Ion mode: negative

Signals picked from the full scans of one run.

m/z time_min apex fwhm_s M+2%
629.058 10.29 7.2e4 16 -
103.040 10.29 7.1e4 12 -
304.068 10.29 6.9e4 4 -
440.074 10.29 6.5e4 30 -
804.094 10.29 6.4e4 7 -
358.092 10.29 6.0e4 4 -
440.999 10.29 5.8e4 7 -
453.016 10.29 5.6e4 21 -
144.067 10.29 5.5e4 26 -
288.976 10.29 5.3e4 9 -
364.042 10.29 5.2e4 4 -
324.066 10.29 5.2e4 4 -
159.030 10.29 5.0e4 7 -
307.049 10.29 4.9e4 3 -
179.020 10.29 4.7e4 9 -
374.054 10.29 4.4e4 6 -
372.039 10.29 4.2e4 4 -
407.045 10.31 7.0e4 23 -
302.534 10.32 4.3e5 13 -
217.016 10.32 1.1e5 22 -
109.041 10.32 5.8e4 33 -
128.981 10.32 5.7e4 27 -
611.081 10.32 4.8e4 9 -
208.047 10.32 4.5e4 15 -
443.015 10.34 1.2e5 14 -
426.042 10.34 1.1e5 20 -
397.044 10.34 7.8e4 21 -
630.055 10.34 5.7e4 9 -
191.013 10.34 1.4e5 21 -
425.004 10.34 1.1e5 18 -
112.041 10.34 7.2e4 33 -
292.087 10.34 6.8e4 12 -
82.030 10.34 6.0e4 15 -
188.021 10.34 5.9e4 9 -
83.025 10.34 5.5e4 24 -
393.039 10.34 5.0e4 12 -
318.053 10.36 9.6e4 3 -
71.014 10.37 5.1e5 20 -
428.058 10.37 3.8e5 17 -
175.085 10.37 1.8e5 13 -
